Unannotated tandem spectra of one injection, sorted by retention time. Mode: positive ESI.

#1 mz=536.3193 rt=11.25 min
536.3198 : 1000
527.8061 : 76
527.3048 : 39
177.1125 : 23
512.3066 : 18
89.0566 : 13
417.9484 : 9
351.2418 : 8
133.0875 : 8
525.1838 : 7

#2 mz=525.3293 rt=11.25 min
525.3280 : 1000
133.0842 : 80
516.3118 : 51
89.0602 : 40
177.1117 : 37
512.0325 : 31
503.8069 : 27
199.1213 : 22
221.1350 : 17
458.7847 : 16
475.7655 : 15
267.1837 : 14
516.8079 : 13
239.1443 : 11
206.1399 : 10
265.1549 : 9
353.2086 : 9
519.3220 : 7
397.2444 : 7
295.6920 : 7
309.1885 : 7

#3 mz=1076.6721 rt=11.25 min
1076.6714 : 1000
1074.1542 : 58
1074.6006 : 53
1074.0050 : 53
1009.8286 : 52
1040.3647 : 52
1072.8351 : 51
863.3170 : 51
1072.5255 : 50
1073.4060 : 50
1074.4646 : 49
1073.7025 : 45
1072.6115 : 26
933.6717 : 20
1073.9330 : 12
1074.2517 : 11
1070.6627 : 9
1044.4572 : 8
175.7868 : 8
971.6858 : 8
939.7303 : 7

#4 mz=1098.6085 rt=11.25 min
1098.6063 : 1000
1096.9395 : 66
828.5145 : 42
1003.1859 : 41
1052.7845 : 40
1097.0699 : 35
1091.9567 : 34
1094.9999 : 29
1096.6206 : 28
689.0926 : 27
749.1149 : 23
1092.6095 : 20
997.4088 : 19
1061.9482 : 14
1003.3057 : 13
657.4865 : 11
1096.5531 : 9
1003.3610 : 8
979.0704 : 8
1082.3593 : 6
1074.1949 : 5

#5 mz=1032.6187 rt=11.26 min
1032.6174 : 1000
1030.6013 : 70
1030.0564 : 68
1030.9766 : 67
1030.4440 : 67
1030.0046 : 56
1027.7178 : 55
1030.9001 : 55
1029.8776 : 52
1011.5009 : 51
1029.1249 : 51
1030.4030 : 49
1018.6876 : 49
798.8077 : 46
860.8497 : 45
1029.5502 : 43
1018.4259 : 35
1027.6249 : 25
1030.2463 : 20
177.1095 : 15
1029.7170 : 13
133.0860 : 11

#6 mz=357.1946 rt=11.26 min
357.1949 : 1000
352.1976 : 34
196.0783 : 21
321.8285 : 20
292.1651 : 17
348.4090 : 15
324.8904 : 14
327.8419 : 13
277.8078 : 10
133.0862 : 10
169.0856 : 8
307.1934 : 7
352.2922 : 6
295.7592 : 6
297.7635 : 5

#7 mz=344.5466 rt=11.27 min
265.1653 : 1000
221.1374 : 889
89.0606 : 761
243.1488 : 522
124.0780 : 484
199.1244 : 385
323.8623 : 383
177.1111 : 335
327.0938 : 331
310.6833 : 309
80.0550 : 280
157.0843 : 273
102.0670 : 187
73.0633 : 173
133.0862 : 147
176.2135 : 102

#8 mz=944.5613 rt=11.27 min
944.5576 : 1000
941.9180 : 76
942.2650 : 76
942.8289 : 76
942.9435 : 75
938.5764 : 72
908.9445 : 71
917.1060 : 70
933.2908 : 70
940.8854 : 69
939.6003 : 69
916.3560 : 69
941.3706 : 69
857.7255 : 68
901.3243 : 68
930.2125 : 68
800.0737 : 68
941.4510 : 67
941.5225 : 64
928.7759 : 63
941.0331 : 63
790.0195 : 48

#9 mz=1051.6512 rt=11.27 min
1051.6467 : 1000
1050.0757 : 127
1048.8696 : 82
1049.8613 : 67
740.0530 : 64
1015.8452 : 63
1048.5626 : 62
913.5387 : 62
1048.2222 : 61
1046.3131 : 61
1049.7720 : 46
1047.6810 : 41
1046.7413 : 41
125.0581 : 40
1049.3491 : 40
1024.9568 : 39
87.0434 : 35
1045.9109 : 32
1038.4980 : 31
1048.0546 : 31
1049.4363 : 30
740.4773 : 29

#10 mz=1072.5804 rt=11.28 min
1072.5747 : 1000
1070.3059 : 112
1070.8450 : 75
1069.8673 : 71
862.3821 : 70
1070.6826 : 70
967.8322 : 69
1068.9268 : 67
1066.9652 : 64
1069.4930 : 57
1061.1876 : 50
1069.5708 : 44
817.3456 : 44
591.9079 : 34
1010.4825 : 23
209.1168 : 23
1070.9930 : 19
1070.4187 : 15
1071.0508 : 14

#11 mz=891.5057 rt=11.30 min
891.5099 : 1000
888.4673 : 94
889.9347 : 83
888.9872 : 75
868.1499 : 59
888.0862 : 58
861.1663 : 58
884.8678 : 58
889.5619 : 58
826.8981 : 57
881.7635 : 57
888.9421 : 56
886.9911 : 56
845.7896 : 53
886.1801 : 44
888.2757 : 33
737.4483 : 32
862.8887 : 31
181.0871 : 28
825.7358 : 26
889.6479 : 24
876.8771 : 24

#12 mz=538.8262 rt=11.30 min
538.8287 : 1000
89.0592 : 37
133.0842 : 34
243.1521 : 28
177.1114 : 26
265.1652 : 21
221.1387 : 19
58.0412 : 17
353.2182 : 11
309.1944 : 10
463.2932 : 8
537.0206 : 8

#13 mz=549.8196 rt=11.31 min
549.8187 : 1000
133.0852 : 43
166.0925 : 20
89.0591 : 14
178.1160 : 12
544.2018 : 12
144.0796 : 12
483.2784 : 12
177.1115 : 9
349.1847 : 8
540.8100 : 8
221.1364 : 7

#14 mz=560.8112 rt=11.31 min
560.8112 : 1000
558.2793 : 14
557.5682 : 13

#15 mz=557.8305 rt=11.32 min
557.8295 : 1000
552.2557 : 16
307.1687 : 13
89.0597 : 12
549.3212 : 9
407.7357 : 9

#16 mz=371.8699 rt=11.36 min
89.0601 : 1000
196.0858 : 575
152.0599 : 459
174.0742 : 365
131.0589 : 332
86.0179 : 202
240.1130 : 190
102.0452 : 176
64.0074 : 169
315.1591 : 140
284.1363 : 136
350.1682 : 133
314.1492 : 98
233.0705 : 91
133.0848 : 88
218.0919 : 81
277.0874 : 80
262.1211 : 71
234.0681 : 56
139.9999 : 44
189.0385 : 42
87.0445 : 40

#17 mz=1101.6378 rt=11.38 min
1101.6316 : 1000
1099.6327 : 72
1095.9032 : 55
993.2766 : 51
999.3268 : 51
778.3022 : 49
1098.1110 : 34
605.0171 : 33
1099.0747 : 29
1075.2639 : 26
1097.9856 : 14
1095.3997 : 10
1089.0754 : 8
882.0729 : 7
1095.9910 : 7
1018.3298 : 7
964.4886 : 7
1091.1479 : 7
1097.7700 : 6
1099.8063 : 6
1098.9346 : 6
928.2603 : 5

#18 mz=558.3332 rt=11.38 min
558.3318 : 1000
549.8134 : 32
416.7199 : 22
549.3175 : 16
232.1265 : 16
179.1045 : 16
210.1138 : 12
504.2648 : 12
412.3320 : 10
89.0623 : 10
133.0834 : 9

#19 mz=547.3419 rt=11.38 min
547.3423 : 1000
199.1263 : 55
538.8301 : 42
177.1101 : 35
545.3372 : 34
537.9427 : 33
89.0599 : 30
177.1200 : 25
538.3233 : 23
308.8710 : 21
133.0859 : 19
274.1743 : 15
179.1234 : 12
383.7370 : 12
494.3131 : 11

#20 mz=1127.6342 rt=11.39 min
1127.6331 : 1000
1126.1035 : 41
1125.9991 : 36
1123.3835 : 36
1124.5610 : 35
894.6931 : 35
1114.8488 : 34
1125.9160 : 34
1121.3645 : 34
1119.7108 : 30
1066.4034 : 29
1125.0784 : 20
1125.3917 : 20
1125.2445 : 11
1121.0951 : 11
1119.2971 : 7
1121.5085 : 6

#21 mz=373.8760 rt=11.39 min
373.8759 : 1000
221.1381 : 79
243.1509 : 60
221.1156 : 30
177.1115 : 27
309.1710 : 24
177.0830 : 20
89.0612 : 18
364.2188 : 16
161.1186 : 14
355.2090 : 12
73.0629 : 12
344.3877 : 11
331.2054 : 11
220.1056 : 10
276.1556 : 10
155.0993 : 10
319.8177 : 9
176.0812 : 8

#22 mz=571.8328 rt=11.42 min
571.8331 : 1000
133.0854 : 22
177.1115 : 22
89.0593 : 17
210.1217 : 12
188.1008 : 12
232.1257 : 12
144.0754 : 10
298.1736 : 10
527.2993 : 9
87.0424 : 9

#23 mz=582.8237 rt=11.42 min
582.8235 : 1000
579.7102 : 12

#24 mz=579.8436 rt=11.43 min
579.8419 : 1000
573.9552 : 19
577.9410 : 18
527.0565 : 14
133.0830 : 14
89.0597 : 12
571.3289 : 10
505.5857 : 7

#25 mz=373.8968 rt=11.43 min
373.8969 : 1000
221.1377 : 138
177.1115 : 77
199.1240 : 49
155.0980 : 45
265.1619 : 35
243.1501 : 34
89.0588 : 22
80.0523 : 14
73.0627 : 13
166.0911 : 11
133.0848 : 11
250.8246 : 10
220.1309 : 10
117.0896 : 10
241.9650 : 8
212.1321 : 7
87.0431 : 7
351.2045 : 6
340.1999 : 6
168.1026 : 6
279.8361 : 5

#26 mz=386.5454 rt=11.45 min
89.0596 : 1000
174.0719 : 695
240.1121 : 611
131.0618 : 461
152.0597 : 294
64.0079 : 259
130.0456 : 237
196.0826 : 207
218.0972 : 193
262.1298 : 150
350.1777 : 139
102.0404 : 126
307.1542 : 107
73.0648 : 101
336.1585 : 100
314.1496 : 100
167.0795 : 98
189.0435 : 95
117.0475 : 82
233.0643 : 82
322.1171 : 75
303.1055 : 67

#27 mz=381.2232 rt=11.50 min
381.2228 : 1000
346.2027 : 38
243.1537 : 26
272.8321 : 22
276.1527 : 20
211.1202 : 19
177.1097 : 18
166.0868 : 16
133.0856 : 16
265.1637 : 14
351.8640 : 13
287.1632 : 11
225.0718 : 8
89.0603 : 8
284.1368 : 6

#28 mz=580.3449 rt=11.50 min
580.3445 : 1000
571.3400 : 60
577.4442 : 26
575.5484 : 25
575.0677 : 25
511.7653 : 23
133.0864 : 21
177.1128 : 18
254.1433 : 15
571.8341 : 14
283.1658 : 12
131.0698 : 10

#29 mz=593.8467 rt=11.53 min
593.8456 : 1000
89.0596 : 32
133.0863 : 28
232.1303 : 23
254.1451 : 12
177.1142 : 10
254.1606 : 10
276.1584 : 7

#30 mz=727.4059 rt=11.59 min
727.4041 : 1000
725.3168 : 79
725.6722 : 72
722.8795 : 68
725.4039 : 63
725.8480 : 63
720.6567 : 59
725.1793 : 56
719.2999 : 54
725.5449 : 49
725.0044 : 47
710.2463 : 47
723.4220 : 43
714.4039 : 41
706.1669 : 41
724.1043 : 41
717.2681 : 41
723.1971 : 40
724.9326 : 40
723.3271 : 40
717.7679 : 39
724.4817 : 39

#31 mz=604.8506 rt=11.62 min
89.0597 : 1000
133.0861 : 890
177.1125 : 668
221.1395 : 351
199.1243 : 272
243.1500 : 252
353.2148 : 182

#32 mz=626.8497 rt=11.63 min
626.8495 : 1000
608.5244 : 10
602.5995 : 10
624.0583 : 10
613.7796 : 10

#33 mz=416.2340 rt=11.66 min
89.0601 : 1000
131.0596 : 793
196.0862 : 247
133.0856 : 216
174.0718 : 162
218.0991 : 151
306.1498 : 151
102.0442 : 124
152.0567 : 99
64.0072 : 97
177.1108 : 97
130.0456 : 71
90.0638 : 67
240.1114 : 66
86.0209 : 61
73.0266 : 60
144.0753 : 58
153.0627 : 51
350.6690 : 49
380.6828 : 47
292.1304 : 43
221.1342 : 40

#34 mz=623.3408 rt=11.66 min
623.3403 : 1000
617.8552 : 20
619.2964 : 19
620.6367 : 15
584.0754 : 13
284.1415 : 12
558.6602 : 11
595.3716 : 8
619.3995 : 6
499.6939 : 6
232.1328 : 5
287.1490 : 5

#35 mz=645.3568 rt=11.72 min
645.3532 : 1000
640.3433 : 15
632.5255 : 15
642.8344 : 14
642.5043 : 14
632.7696 : 13
188.1004 : 13
482.2644 : 13
640.0449 : 12
637.3641 : 11
643.5452 : 10
177.1078 : 9
460.7392 : 8
306.1547 : 7
133.0986 : 7
221.1325 : 6
95.0818 : 6

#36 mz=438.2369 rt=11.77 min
438.2361 : 1000
417.9280 : 27
306.1475 : 23
300.1924 : 22
221.1326 : 14
418.9224 : 13
301.1581 : 12
89.0576 : 11
431.2155 : 11
418.2566 : 10
372.1979 : 8

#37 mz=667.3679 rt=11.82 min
667.3663 : 1000
659.3766 : 15
665.6040 : 15
531.0692 : 11
133.0858 : 10
210.1153 : 10
240.1219 : 10
637.3687 : 9
89.0601 : 9
118.0951 : 6
638.2140 : 6
321.0201 : 6
637.8781 : 5
635.6084 : 5
284.1423 : 5

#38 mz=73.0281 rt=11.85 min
73.0294 : 1000
55.0553 : 353

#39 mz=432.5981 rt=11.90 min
243.1495 : 1000
265.1653 : 828
133.0863 : 676
221.1358 : 655
309.1909 : 349
177.1114 : 336
89.0584 : 296
199.1279 : 289
331.2011 : 211
419.2575 : 176
403.2488 : 168
168.1067 : 153
324.1961 : 122
73.0629 : 109
80.0541 : 81
287.1739 : 73
200.1280 : 71
155.1011 : 69
310.1836 : 55

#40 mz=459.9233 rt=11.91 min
89.0599 : 1000
131.0588 : 432
133.0860 : 230
130.0465 : 128
146.0700 : 116
177.1110 : 92
174.0712 : 87
262.1232 : 79
152.0584 : 71
196.0848 : 66
90.0628 : 61
218.1033 : 58
166.0918 : 57
425.2213 : 56
87.0430 : 49
314.1436 : 49
350.1728 : 48
80.0528 : 46
67.0150 : 43
240.1106 : 40
124.0795 : 39
144.0778 : 39

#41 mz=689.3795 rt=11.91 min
689.3797 : 1000
659.3781 : 37
133.0855 : 20
685.0577 : 20
641.7395 : 19
684.6727 : 19
556.4537 : 19
102.0691 : 13
681.9047 : 8
87.0444 : 8
638.9653 : 7
672.8888 : 7
89.0562 : 6
526.9177 : 5

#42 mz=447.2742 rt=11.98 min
447.2734 : 1000
199.1243 : 44
265.1625 : 40
243.1499 : 39
177.1098 : 35
221.1363 : 30
89.0583 : 27
309.1880 : 19
133.0847 : 17
155.0987 : 14
279.8459 : 13
102.0676 : 12
131.0732 : 8
331.2050 : 8
124.0803 : 8
353.2120 : 8
397.2400 : 7
397.2643 : 6
251.1509 : 5
288.1833 : 5

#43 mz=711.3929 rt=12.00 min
711.3928 : 1000
133.0839 : 23
100.9891 : 20
702.1035 : 20
436.7544 : 17
689.3776 : 15
254.1434 : 12
667.3704 : 10
186.1688 : 8
644.8763 : 8
703.3986 : 7
82.0528 : 6
694.8743 : 6
701.8986 : 6
526.2858 : 6
574.1027 : 6
681.3894 : 6
249.1444 : 5
702.3861 : 5
709.8856 : 5

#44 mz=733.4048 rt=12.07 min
733.4069 : 1000
642.0377 : 19
689.1899 : 19
718.7703 : 19
730.7686 : 19
731.0712 : 18
133.0836 : 18
725.4196 : 18
703.9048 : 13
729.4365 : 8
175.0955 : 8
67.0136 : 7
89.0598 : 6
723.5513 : 6
548.2935 : 6
731.1242 : 5

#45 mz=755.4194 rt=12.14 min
755.4182 : 1000
729.3965 : 18
714.0271 : 18
725.9158 : 18
742.2908 : 18
716.5850 : 18
752.0412 : 18
725.4180 : 17
739.1625 : 16
750.9562 : 15
751.5413 : 13
232.1301 : 12
133.0869 : 10
87.0410 : 9
89.0572 : 9
747.4352 : 6

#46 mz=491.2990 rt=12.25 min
491.2997 : 1000
221.1383 : 68
243.1493 : 38
177.1105 : 30
155.0979 : 29
199.1235 : 28
265.1628 : 22
89.0593 : 16
133.0856 : 14
323.8683 : 12
397.7361 : 10
309.1895 : 10
412.2501 : 8
178.1163 : 8
368.2234 : 7
463.2755 : 6
399.2554 : 5

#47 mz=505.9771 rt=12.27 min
505.9759 : 1000
221.1383 : 29
243.1536 : 23
177.1117 : 23
199.1226 : 22
133.0847 : 19
265.1642 : 17
89.0600 : 16
309.1887 : 14
353.2156 : 12
375.2256 : 8
146.0923 : 8
397.2403 : 8
287.1781 : 7
375.7309 : 6
155.0961 : 5
168.1082 : 5

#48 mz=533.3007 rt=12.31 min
533.3008 : 1000
89.0606 : 40
248.7979 : 18
210.1192 : 17
277.8130 : 16
528.3141 : 14
133.0889 : 12
309.1961 : 10
73.0631 : 9
366.2021 : 6
527.9829 : 6
513.9590 : 6

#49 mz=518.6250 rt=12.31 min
518.6245 : 1000
489.5961 : 15
234.1165 : 14
513.3403 : 10
440.6952 : 10
89.0564 : 8
474.2670 : 8
221.1343 : 7
498.2753 : 6

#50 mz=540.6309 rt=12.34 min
540.6299 : 1000
535.3300 : 124
520.9761 : 53
535.3712 : 53
89.0595 : 47
133.0832 : 35
521.6509 : 33
361.7283 : 32
520.6448 : 32
534.3110 : 32
240.1170 : 30
287.1750 : 30
520.8278 : 28
265.1636 : 20
309.1884 : 20
521.1299 : 18
219.8322 : 17
155.0956 : 16
535.4335 : 13
427.7643 : 12

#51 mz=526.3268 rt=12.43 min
526.3255 : 1000
520.6512 : 88
317.6974 : 50
199.1289 : 44
287.6818 : 42
521.3173 : 37
524.6677 : 33
523.8839 : 26
520.9854 : 24
497.6503 : 21
506.3086 : 20
177.1040 : 20
133.0833 : 19
431.7567 : 18
344.2154 : 16
287.7157 : 5

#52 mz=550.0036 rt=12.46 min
550.0019 : 1000
265.1656 : 24
221.1389 : 24
133.0856 : 17
243.1512 : 16
89.0588 : 14
397.2429 : 10
177.1146 : 9
441.2672 : 8
287.1747 : 7
309.1938 : 6
199.1266 : 6
155.0972 : 6
353.2209 : 5

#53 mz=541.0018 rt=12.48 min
541.0010 : 1000
535.3226 : 128
535.6523 : 59
535.3624 : 49
274.1815 : 34
243.1496 : 27
535.0068 : 26
133.0821 : 23
518.7852 : 22
265.1632 : 21
353.7120 : 21
303.0580 : 14
89.0566 : 13
512.1432 : 12
432.2766 : 11
221.9908 : 8
134.0878 : 7
536.1310 : 7
537.0891 : 6
527.2926 : 6

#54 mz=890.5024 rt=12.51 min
890.5042 : 1000
886.6844 : 13
888.2139 : 9
886.8912 : 8
887.1586 : 7
887.0666 : 7
804.5675 : 7
887.4180 : 7
870.9166 : 7
865.3689 : 7
882.7728 : 6
888.1469 : 5
880.4851 : 5

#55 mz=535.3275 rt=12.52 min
535.3257 : 1000
221.1377 : 34
199.1216 : 33
177.1084 : 31
265.1599 : 26
133.0863 : 25
287.1793 : 22
309.1898 : 20
243.1524 : 19
415.2468 : 19
375.7328 : 13
245.1317 : 13
418.2504 : 10
472.2799 : 8
87.0418 : 8
442.2677 : 7
89.0571 : 7
180.1283 : 6
439.2421 : 6
463.2753 : 5
507.3204 : 5

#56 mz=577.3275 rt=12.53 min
577.3262 : 1000
278.1660 : 21
277.8118 : 19
570.6492 : 15
557.3150 : 14
392.7280 : 13
206.1050 : 13
453.5033 : 6
177.1112 : 6

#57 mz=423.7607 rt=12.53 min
423.7597 : 1000
199.1228 : 70
221.1380 : 57
177.1120 : 41
279.8413 : 40
309.1887 : 35
89.0584 : 28
265.1623 : 24
155.1015 : 24
280.1759 : 23
133.0833 : 23
243.1465 : 20
287.1761 : 17
200.1240 : 15
146.0912 : 15
295.1859 : 15
244.1516 : 14
338.8802 : 14
296.6937 : 14
353.2166 : 13
178.1115 : 12
250.8235 : 12

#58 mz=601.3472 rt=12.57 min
601.3526 : 1000
89.0597 : 16
287.1714 : 11
133.0852 : 10
177.1112 : 9
375.2231 : 9
221.1377 : 9
420.1263 : 8
273.1622 : 8
346.2031 : 8
572.0012 : 8
243.8128 : 7
131.0678 : 7
595.3524 : 6
254.1427 : 6
586.6766 : 6
276.1584 : 6
572.3259 : 6
316.1671 : 6
256.1604 : 5
419.2484 : 5
583.8276 : 5

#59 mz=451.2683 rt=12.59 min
451.2684 : 1000
446.2774 : 121
446.0257 : 69
446.7770 : 33
177.1121 : 31
446.5255 : 30
265.1668 : 26
221.1369 : 24
316.8503 : 24
133.0845 : 23
80.0545 : 18
302.1757 : 18
301.8451 : 18
346.2026 : 18
287.1756 : 17
254.1431 : 16
243.1479 : 14
331.1967 : 14
375.2151 : 13
434.2525 : 13
331.8951 : 11
199.1205 : 11

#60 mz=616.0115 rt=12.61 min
616.0115 : 1000
518.7533 : 17
609.9987 : 15
111.0430 : 12
606.3499 : 11
221.1018 : 11
254.1470 : 11
188.1021 : 8
485.2950 : 7
609.6657 : 7
341.3476 : 6

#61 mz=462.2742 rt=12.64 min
462.2748 : 1000
457.0337 : 65
265.1656 : 53
457.2820 : 51
221.1369 : 45
177.1113 : 30
133.0867 : 29
243.1507 : 26
89.0587 : 22
457.5295 : 18
345.8673 : 17
309.1875 : 16
287.1722 : 14
458.0265 : 11
331.2052 : 11
458.0081 : 11
336.9507 : 10
302.1754 : 10
236.1162 : 10
349.1760 : 10
199.1247 : 10
317.0512 : 9

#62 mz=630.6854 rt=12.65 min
630.6842 : 1000
627.0831 : 14
629.0319 : 14
628.5469 : 14
628.7572 : 14
624.3416 : 13
628.0060 : 10
133.0546 : 9
628.8127 : 9
553.0221 : 8
610.3774 : 8
332.1761 : 7
266.1826 : 7
117.0857 : 6

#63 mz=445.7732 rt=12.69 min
445.7732 : 1000
265.1626 : 64
221.1383 : 56
243.1529 : 55
102.0667 : 40
133.0851 : 34
323.8643 : 29
367.8865 : 23
177.1113 : 23
353.2147 : 21
339.2074 : 17
368.2247 : 17
131.0693 : 15
435.0144 : 15
415.2500 : 12
358.1845 : 12
351.1966 : 11
117.0888 : 11
308.1805 : 11
441.7709 : 11
309.1880 : 11
222.1412 : 10

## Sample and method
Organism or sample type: Mus musculus
Acquired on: 6545 Q-TOF LC/MS
Latitude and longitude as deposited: 40.00 N, 83.02 W
Extract: chloroform-methanol-water (1:3:1)
Health: ARDS model
Material: bronchoalveolar lavage fluid
Treatment: LPS ARDS plus IL10 engineered EVs
Project: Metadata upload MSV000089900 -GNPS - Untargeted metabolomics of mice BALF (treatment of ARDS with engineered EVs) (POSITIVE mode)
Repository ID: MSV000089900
